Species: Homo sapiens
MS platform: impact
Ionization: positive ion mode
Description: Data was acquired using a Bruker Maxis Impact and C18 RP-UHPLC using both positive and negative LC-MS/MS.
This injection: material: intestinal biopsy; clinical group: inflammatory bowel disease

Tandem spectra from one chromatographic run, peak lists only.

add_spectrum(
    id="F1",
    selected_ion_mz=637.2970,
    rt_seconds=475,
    mz_array=np.array([581.2338, 637.2966, 582.2371, 393.0807, 525.1721, 337.0190, 526.1752, 147.1152, 583.2402, 469.1102, 394.0843, 239.0436, 338.0257, 260.9881]),
    intensity_array=np.array([100, 40, 39, 32, 30, 20, 9, 5, 4, 4, 4, 3, 2, 2])
)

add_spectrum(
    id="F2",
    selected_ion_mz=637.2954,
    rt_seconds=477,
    mz_array=np.array([581.2341, 393.0807, 582.2383, 637.2950, 525.1721, 337.0190, 526.1777, 147.1154, 394.0841, 469.1125, 583.2408, 239.0437, 338.0207, 295.1068]),
    intensity_array=np.array([100, 36, 34, 32, 31, 23, 9, 8, 7, 7, 6, 4, 3, 2])
)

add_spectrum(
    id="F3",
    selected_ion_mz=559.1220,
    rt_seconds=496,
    mz_array=np.array([559.1214, 286.9957, 357.0649, 355.0693, 223.0602]),
    intensity_array=np.array([100, 7, 7, 6, 5])
)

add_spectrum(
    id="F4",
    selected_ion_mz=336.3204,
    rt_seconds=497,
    mz_array=np.array([336.3217, 280.2574, 154.1215, 95.0836, 212.2345, 334.3076, 126.0897, 168.1351, 109.0640, 140.1050, 182.1506, 263.2320]),
    intensity_array=np.array([100, 11, 7, 5, 4, 4, 3, 3, 2, 2, 2, 2])
)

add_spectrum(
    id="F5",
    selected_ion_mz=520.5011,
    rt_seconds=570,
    mz_array=np.array([264.2651, 265.2675, 282.2756, 252.2646, 283.2813, 253.2675]),
    intensity_array=np.array([100, 18, 15, 11, 6, 5])
)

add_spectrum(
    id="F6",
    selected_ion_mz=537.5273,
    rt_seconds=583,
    mz_array=np.array([282.2749, 283.2778, 299.3008, 281.2903, 300.3047, 537.5283, 284.2799]),
    intensity_array=np.array([100, 19, 19, 14, 4, 3, 2])
)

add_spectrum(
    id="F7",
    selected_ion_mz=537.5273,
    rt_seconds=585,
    mz_array=np.array([282.2747, 283.2777, 299.3011, 281.2904, 537.5277, 300.3028]),
    intensity_array=np.array([100, 19, 16, 13, 3, 2])
)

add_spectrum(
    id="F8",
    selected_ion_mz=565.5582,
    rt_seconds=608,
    mz_array=np.array([282.2744, 310.3062, 299.3010, 327.3317, 283.2782, 311.3084, 281.2916, 309.3215, 565.5590, 300.3058, 328.3371, 312.3125]),
    intensity_array=np.array([100, 99, 25, 25, 20, 20, 14, 14, 6, 5, 4, 3])
)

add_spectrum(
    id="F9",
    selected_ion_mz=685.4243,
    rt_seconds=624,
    mz_array=np.array([685.4259, 190.8972, 609.3859, 552.3215]),
    intensity_array=np.array([100, 2, 1, 1])
)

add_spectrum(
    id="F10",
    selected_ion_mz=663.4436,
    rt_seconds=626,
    mz_array=np.array([495.2575, 551.3214, 607.3818, 496.2624, 439.1985, 552.3242, 608.3867, 663.4434, 440.1978, 383.1383, 553.3276, 497.2658, 609.3892, 363.1692]),
    intensity_array=np.array([100, 75, 41, 33, 31, 26, 18, 16, 9, 7, 7, 6, 3, 3])
)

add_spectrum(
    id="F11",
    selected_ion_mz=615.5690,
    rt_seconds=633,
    mz_array=np.array([615.5707]),
    intensity_array=np.array([100])
)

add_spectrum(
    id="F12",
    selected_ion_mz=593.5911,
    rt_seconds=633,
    mz_array=np.array([310.3042, 327.3319, 311.3103, 309.3232, 328.3409, 593.5920, 80.9468]),
    intensity_array=np.array([100, 34, 29, 20, 6, 4, 4])
)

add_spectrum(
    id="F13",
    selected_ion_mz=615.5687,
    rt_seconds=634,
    mz_array=np.array([615.5710, 158.9566, 80.9470]),
    intensity_array=np.array([100, 5, 4])
)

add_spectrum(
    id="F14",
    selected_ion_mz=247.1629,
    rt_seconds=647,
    mz_array=np.array([124.0844, 148.0841, 165.1085, 107.0593]),
    intensity_array=np.array([100, 25, 11, 10])
)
